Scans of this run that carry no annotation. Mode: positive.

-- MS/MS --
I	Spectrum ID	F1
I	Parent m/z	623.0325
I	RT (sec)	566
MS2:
393.9716; 16
413.9759; 14
415.9707; 15
455.9896; 14
475.9934; 19
477.9912; 32
540.0073; 92
541.0101; 9
558.0168; 31
623.0313; 100

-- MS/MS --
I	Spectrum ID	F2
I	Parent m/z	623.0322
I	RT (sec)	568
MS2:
331.9536; 8
393.9700; 16
413.9772; 13
455.9869; 17
475.9931; 19
477.9904; 36
540.0059; 88
541.0110; 8
558.0176; 31
623.0319; 100

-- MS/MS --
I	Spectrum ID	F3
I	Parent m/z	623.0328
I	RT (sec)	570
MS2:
393.9697; 19
413.9771; 10
415.9713; 13
455.9862; 16
475.9936; 22
477.9886; 31
540.0059; 85
541.0078; 9
558.0172; 33
623.0322; 100

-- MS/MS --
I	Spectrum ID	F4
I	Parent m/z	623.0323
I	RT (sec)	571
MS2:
393.9712; 13
413.9783; 9
415.9718; 12
455.9870; 13
475.9944; 19
477.9899; 31
540.0054; 83
541.0079; 9
558.0172; 28
623.0328; 100

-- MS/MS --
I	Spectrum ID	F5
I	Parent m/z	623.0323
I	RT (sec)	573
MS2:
393.9706; 19
413.9768; 12
415.9724; 16
455.9874; 16
475.9927; 19
477.9898; 39
540.0062; 93
541.0065; 11
558.0176; 34
623.0327; 100

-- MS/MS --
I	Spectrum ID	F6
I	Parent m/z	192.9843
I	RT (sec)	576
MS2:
70.9584; 28
72.9387; 31
90.9022; 16
108.9592; 21
130.9645; 29
132.9584; 78
138.0666; 60
148.9739; 57
150.9695; 100
166.9848; 20

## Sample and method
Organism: Bifidobacterium longum subsp. infantis
Acquired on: impact HD
Preparation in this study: Anaerobic culture in diluted BHI, 48 h; extraction with 50% methanol-water; UltiMate 3000 UPLC, Kinetex C18 column (50x2.1 mm, 1.7 um), Bruker Maxis Impact Q-TOF, ESI positive mode.
Setting: anaerobic
Strain: ATCC 15697
Material: bacterial culture
Time: 48 h
Treatment: reference chemical compound mix
Medium: diluted BHI
Extract: methanol-water (1:1)
Dataset: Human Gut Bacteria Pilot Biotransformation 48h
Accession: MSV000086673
